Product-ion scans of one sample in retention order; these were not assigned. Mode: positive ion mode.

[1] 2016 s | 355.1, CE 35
|mz|Abundance %|
|:-:|:-:|
|267.0|100|
|284.9|16|
|311.1|4|
|313.9|4|
|327.0|4|
|336.3|14|
|337.1|38|
|339.2|3|

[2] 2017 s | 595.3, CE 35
|mz|Abundance %|
|:-:|:-:|
|481.0|6|
|501.1|5|
|551.0|5|
|559.1|7|
|575.0|4|
|576.4|10|
|577.3|100|

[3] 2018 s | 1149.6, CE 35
|mz|Abundance %|
|:-:|:-:|
|462.4|7|
|480.3|16|
|498.3|7|
|579.3|25|
|707.5|16|
|804.5|12|
|807.4|7|
|847.9|7|
|896.6|11|
|904.7|8|
|922.5|22|
|931.6|12|
|935.7|7|
|939.9|8|
|1013.5|10|
|1018.7|21|
|1021.7|9|
|1032.7|9|
|1034.7|37|
|1050.0|7|
|1050.7|11|
|1085.4|7|
|1090.5|12|
|1091.4|7|
|1100.9|7|
|1105.1|13|
|1106.0|9|
|1113.0|16|
|1116.2|9|
|1119.5|7|
|1121.4|7|
|1122.4|7|
|1126.0|10|
|1130.7|34|
|1131.6|100|
|1132.6|10|

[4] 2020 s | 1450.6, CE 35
|mz|Abundance %|
|:-:|:-:|
|593.6|5|
|632.5|5|
|680.3|4|
|870.3|11|
|958.6|6|
|988.8|5|
|1009.7|9|
|1045.8|6|
|1104.5|8|
|1114.7|12|
|1222.5|5|
|1230.8|4|
|1301.7|4|
|1336.8|14|
|1346.6|6|
|1352.7|5|
|1353.6|4|
|1372.7|6|
|1378.6|4|
|1379.8|10|
|1384.7|5|
|1390.7|10|
|1396.9|4|
|1398.0|4|
|1402.5|14|
|1405.3|16|
|1406.9|5|
|1414.4|24|
|1415.6|21|
|1420.5|40|
|1421.4|5|
|1422.9|4|
|1428.9|14|
|1432.0|17|
|1432.8|100|
|1433.7|41|

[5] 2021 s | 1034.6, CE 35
|mz|Abundance %|
|:-:|:-:|
|480.3|17|
|536.9|9|
|551.3|9|
|579.4|28|
|683.6|8|
|709.2|8|
|780.8|8|
|804.5|14|
|807.4|59|
|833.2|9|
|875.0|8|
|897.9|10|
|903.7|9|
|906.3|24|
|912.1|10|
|917.6|13|
|919.8|44|
|935.8|10|
|940.7|8|
|967.2|8|
|974.6|14|
|981.5|10|
|988.2|9|
|990.1|9|
|990.7|15|
|991.7|13|
|997.9|12|
|1002.1|16|
|1003.6|21|
|1004.5|9|
|1006.6|15|
|1010.6|11|
|1015.7|50|
|1016.7|100|
|1017.9|16|
|1024.9|14|

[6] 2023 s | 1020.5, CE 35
|mz|Abundance %|
|:-:|:-:|
|389.3|14|
|488.3|11|
|571.2|9|
|575.3|4|
|670.3|58|
|688.3|20|
|739.3|16|
|757.4|8|
|775.4|5|
|802.8|3|
|803.4|5|
|819.8|9|
|820.4|100|
|834.5|4|
|835.4|3|
|852.4|38|
|870.4|25|
|888.7|9|
|983.8|4|
|985.5|6|
|1001.8|15|
|1002.7|8|
|1003.4|8|

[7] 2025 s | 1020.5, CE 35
|mz|Abundance %|
|:-:|:-:|
|389.2|9|
|488.3|11|
|560.3|4|
|571.2|10|
|575.4|4|
|670.3|56|
|688.4|16|
|739.3|20|
|757.5|8|
|775.3|5|
|802.3|4|
|803.4|9|
|820.4|100|
|852.4|39|
|870.4|19|
|888.4|9|
|985.4|3|
|1001.6|8|
|1002.5|14|
|1003.6|8|

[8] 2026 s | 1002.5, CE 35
|mz|Abundance %|
|:-:|:-:|
|360.5|12|
|489.3|10|
|602.4|9|
|625.2|12|
|703.4|78|
|740.4|23|
|800.7|14|
|802.5|9|
|810.6|10|
|818.6|70|
|821.5|14|
|838.2|24|
|839.3|12|
|855.5|25|
|856.5|42|
|857.5|9|
|866.0|14|
|874.2|23|
|887.8|24|
|897.3|15|
|906.0|9|
|908.6|10|
|913.7|9|
|915.1|10|
|915.9|15|
|941.4|9|
|948.6|20|
|957.5|10|
|958.5|10|
|966.1|13|
|969.8|9|
|981.3|9|
|982.6|15|
|983.7|54|
|984.6|100|
|985.6|32|

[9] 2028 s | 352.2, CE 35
|mz|Abundance %|
|:-:|:-:|
|236.4|3|
|237.2|19|
|253.1|9|
|308.0|4|
|311.1|4|
|334.1|100|
|334.9|6|

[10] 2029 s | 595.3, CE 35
|mz|Abundance %|
|:-:|:-:|
|334.2|3|
|481.0|5|
|501.0|5|
|502.0|3|
|550.7|5|
|552.0|3|
|558.8|8|
|559.6|5|
|575.0|4|
|576.6|15|
|577.4|100|

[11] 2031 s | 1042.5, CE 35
|mz|Abundance %|
|:-:|:-:|
|882.5|8|
|928.5|5|
|997.3|3|
|1005.9|3|
|1012.7|5|
|1024.1|13|
|1025.5|100|

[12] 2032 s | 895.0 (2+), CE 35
|mz|Abundance %|
|:-:|:-:|
|578.3|7|
|579.5|9|
|639.3|11|
|758.4|17|
|759.1|9|
|768.4|13|
|771.8|7|
|772.8|7|
|780.0|15|
|780.9|37|
|786.3|11|
|787.6|7|
|805.6|9|
|823.1|20|
|835.7|10|
|848.7|18|
|849.8|7|
|851.5|16|
|856.9|14|
|857.7|9|
|858.9|13|
|863.4|10|
|865.0|7|
|865.8|11|
|874.8|7|
|875.7|17|
|876.5|100|
|877.4|50|
|878.3|8|
|879.6|12|
|881.7|9|
|1001.9|8|
|1002.6|40|
|1003.5|10|
|1131.6|21|
|1230.5|15|

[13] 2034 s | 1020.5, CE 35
|mz|Abundance %|
|:-:|:-:|
|389.2|16|
|443.1|4|
|488.4|11|
|560.4|3|
|571.3|6|
|575.4|3|
|670.4|59|
|688.4|22|
|739.3|17|
|757.4|5|
|802.5|5|
|803.5|3|
|820.4|100|
|834.3|4|
|852.4|40|
|870.4|26|
|884.0|3|
|888.6|12|
|905.9|6|
|973.8|3|
|975.6|4|
|983.6|5|
|984.3|5|
|985.3|6|
|988.3|5|
|998.2|5|
|1001.4|6|
|1002.2|11|
|1003.4|13|

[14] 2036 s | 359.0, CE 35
|mz|Abundance %|
|:-:|:-:|
|229.0|4|
|245.1|4|
|259.1|3|
|265.0|6|
|269.1|4|
|270.1|4|
|286.5|3|
|314.1|3|
|314.9|10|
|316.2|3|
|317.9|6|
|323.2|3|
|327.0|4|
|329.3|3|
|330.3|4|
|331.2|5|
|338.9|8|
|340.3|28|
|341.0|100|
|342.0|9|
|359.1|6|

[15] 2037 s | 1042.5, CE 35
|mz|Abundance %|
|:-:|:-:|
|882.3|9|
|905.7|3|
|910.3|3|
|927.7|8|
|928.4|8|
|953.7|10|
|997.2|3|
|998.3|4|
|1007.6|4|
|1012.3|7|
|1022.9|5|
|1023.7|10|
|1024.7|21|
|1025.7|100|

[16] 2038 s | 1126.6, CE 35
|mz|Abundance %|
|:-:|:-:|
|480.3|9|
|577.5|11|
|670.4|7|
|676.5|6|
|694.3|9|
|695.6|7|
|740.6|7|
|746.3|7|
|775.3|6|
|807.5|37|
|808.3|17|
|874.4|44|
|875.5|8|
|904.4|14|
|905.5|6|
|922.4|100|
|923.5|37|
|955.3|11|
|989.6|14|
|991.2|18|
|1005.1|7|
|1005.8|8|
|1009.6|36|
|1010.3|18|
|1012.7|15|
|1024.9|7|
|1026.9|6|
|1038.1|6|
|1065.0|17|
|1080.7|9|
|1086.1|7|
|1088.6|6|
|1091.3|18|
|1095.5|7|
|1108.7|82|
|1109.7|27|

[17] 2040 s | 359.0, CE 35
|mz|Abundance %|
|:-:|:-:|
|245.0|4|
|265.0|7|
|269.0|4|
|270.1|7|
|287.1|3|
|288.0|4|
|314.3|4|
|315.0|13|
|317.9|5|
|323.2|6|
|324.2|4|
|331.0|3|
|339.0|12|
|340.4|29|
|341.0|100|
|342.0|7|
|359.0|12|

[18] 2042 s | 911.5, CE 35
|mz|Abundance %|
|:-:|:-:|
|568.5|5|
|637.5|6|
|653.6|6|
|663.5|13|
|681.2|39|
|701.3|5|
|752.2|20|
|762.5|25|
|774.9|10|
|776.1|10|
|780.3|76|
|796.9|32|
|798.0|9|
|814.6|9|
|816.9|14|
|845.7|6|
|847.7|6|
|862.8|6|
|864.2|6|
|864.9|7|
|866.4|8|
|867.4|12|
|872.9|6|
|874.8|8|
|875.4|27|
|877.3|8|
|881.0|10|
|882.8|9|
|887.3|5|
|889.2|6|
|890.0|7|
|890.8|16|
|892.7|100|
|893.6|98|
|894.7|5|
|896.4|11|

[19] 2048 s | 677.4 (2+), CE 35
|mz|Abundance %|
|:-:|:-:|
|461.6|9|
|480.4|14|
|503.7|13|
|518.2|13|
|541.0|12|
|552.6|12|
|555.1|13|
|562.8|17|
|563.9|50|
|566.6|14|
|575.4|73|
|579.2|20|
|583.1|13|
|584.1|13|
|601.0|10|
|604.6|15|
|609.9|19|
|613.5|17|
|615.0|11|
|619.0|55|
|628.0|18|
|630.8|9|
|633.5|10|
|640.9|21|
|658.4|22|
|659.1|100|
|659.9|26|
|668.4|24|
|775.5|10|
|822.4|12|
|874.4|8|
|921.5|21|
|922.6|10|
|989.5|16|
|1034.7|33|
|1035.7|13|

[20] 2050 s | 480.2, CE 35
|mz|Abundance %|
|:-:|:-:|
|235.2|8|
|237.2|5|
|253.0|54|
|334.2|11|
|352.1|50|
|363.2|4|
|365.1|13|
|366.1|4|
|381.3|15|
|385.9|6|
|386.9|5|
|408.3|7|
|420.8|3|
|434.0|12|
|435.3|11|
|436.0|5|
|436.6|3|
|437.3|4|
|438.9|6|
|444.0|5|
|445.0|5|
|451.6|6|
|452.2|20|
|453.0|3|
|460.0|4|
|461.2|10|
|462.2|100|
|480.1|3|

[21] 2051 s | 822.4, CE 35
|mz|Abundance %|
|:-:|:-:|
|480.3|6|
|579.3|13|
|707.3|3|
|707.9|7|
|785.9|5|
|803.9|38|
|804.5|100|

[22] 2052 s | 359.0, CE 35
|mz|Abundance %|
|:-:|:-:|
|265.0|6|
|269.0|3|
|270.1|4|
|271.1|4|
|278.9|3|
|312.7|3|
|314.9|14|
|315.9|3|
|318.0|6|
|320.9|5|
|322.9|5|
|327.0|4|
|331.1|5|
|339.0|7|
|340.5|38|
|341.1|100|
|342.1|8|
|358.9|14|

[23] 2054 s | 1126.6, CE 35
|mz|Abundance %|
|:-:|:-:|
|694.4|15|
|695.4|9|
|775.5|17|
|780.2|8|
|789.8|8|
|807.5|24|
|808.5|9|
|856.4|14|
|874.5|50|
|875.5|22|
|882.9|8|
|904.3|12|
|905.7|11|
|922.5|49|
|923.7|22|
|941.2|9|
|951.0|9|
|956.0|8|
|982.4|9|
|998.8|10|
|999.7|10|
|1004.2|16|
|1009.7|36|
|1010.6|11|
|1012.8|23|
|1064.8|11|
|1068.4|8|
|1083.5|26|
|1090.5|33|
|1091.4|17|
|1098.4|13|
|1099.2|8|
|1105.3|9|
|1107.3|13|
|1108.6|100|
|1109.7|30|

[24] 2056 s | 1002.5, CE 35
|mz|Abundance %|
|:-:|:-:|
|300.2|5|
|360.2|11|
|383.2|7|
|401.1|6|
|471.3|7|
|489.3|15|
|496.2|10|
|514.3|8|
|540.3|5|
|557.5|8|
|602.4|5|
|607.3|7|
|625.3|16|
|643.3|21|
|703.4|48|
|722.4|10|
|739.3|12|
|740.3|24|
|757.3|25|
|802.5|8|
|803.3|6|
|811.5|7|
|818.5|10|
|820.5|7|
|821.4|26|
|828.4|15|
|838.5|28|
|839.5|23|
|856.5|100|
|874.6|12|
|887.4|6|
|966.5|11|
|967.5|6|
|983.8|8|
|984.6|67|
|985.6|41|

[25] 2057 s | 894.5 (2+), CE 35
|mz|Abundance %|
|:-:|:-:|
|489.3|4|
|540.4|7|
|558.3|3|
|621.2|5|
|639.3|14|
|657.3|6|
|750.3|13|
|768.3|27|
|786.4|16|
|787.6|8|
|1002.6|100|
|1113.5|5|
|1131.6|53|
|1230.5|25|
|1299.6|3|
|1359.6|10|
|1428.6|4|
|1542.6|3|
|1641.7|14|

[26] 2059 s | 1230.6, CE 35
|mz|Abundance %|
|:-:|:-:|
|489.2|6|
|494.2|3|
|602.4|3|
|607.2|5|
|625.4|5|
|643.3|6|
|703.4|19|
|724.4|4|
|740.3|4|
|742.3|4|
|757.4|6|
|818.7|3|
|821.4|3|
|838.5|6|
|839.4|5|
|856.4|24|
|871.5|3|
|950.3|4|
|967.6|8|
|968.4|5|
|984.6|9|
|985.5|15|
|1002.5|100|
|1049.5|5|
|1066.5|9|
|1067.5|10|
|1084.5|21|
|1194.6|4|
|1212.6|20|
|1213.7|14|

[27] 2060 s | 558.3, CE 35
|mz|Abundance %|
|:-:|:-:|
|344.1|8|
|411.2|5|
|427.2|4|
|512.2|4|
|522.2|27|
|530.3|11|
|540.2|100|

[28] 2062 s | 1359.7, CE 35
|mz|Abundance %|
|:-:|:-:|
|703.5|7|
|856.5|3|
|1002.6|14|
|1195.6|7|
|1323.6|4|
|1341.6|100|

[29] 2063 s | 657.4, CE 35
|mz|Abundance %|
|:-:|:-:|
|342.3|3|
|411.2|4|
|425.2|3|
|443.3|9|
|508.4|3|
|526.2|4|
|539.9|4|
|540.5|4|
|563.0|3|
|611.1|3|
|620.6|6|
|621.3|31|
|629.3|4|
|638.7|21|
|639.4|100|

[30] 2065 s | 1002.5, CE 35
|mz|Abundance %|
|:-:|:-:|
|300.2|7|
|360.2|9|
|383.2|9|
|401.1|8|
|471.3|10|
|489.4|18|
|496.3|11|
|514.4|10|
|557.4|8|
|602.4|7|
|607.2|9|
|625.3|15|
|643.4|25|
|703.5|54|
|708.4|5|
|722.4|9|
|739.4|13|
|740.4|24|
|757.4|30|
|803.4|5|
|810.6|6|
|811.4|8|
|818.5|14|
|820.5|9|
|821.4|27|
|828.4|20|
|838.4|36|
|839.4|28|
|856.4|100|
|874.4|11|
|887.5|8|
|905.6|6|
|966.5|9|
|967.6|9|
|984.5|86|
|985.5|42|

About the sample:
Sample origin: Homo sapiens
Mass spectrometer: Thermo LTQ XL
Method: gel loaded with 175ug_Peptide
Treatment: exercise on treadmill
Material: sweat
Fraction: gel slice 9
Run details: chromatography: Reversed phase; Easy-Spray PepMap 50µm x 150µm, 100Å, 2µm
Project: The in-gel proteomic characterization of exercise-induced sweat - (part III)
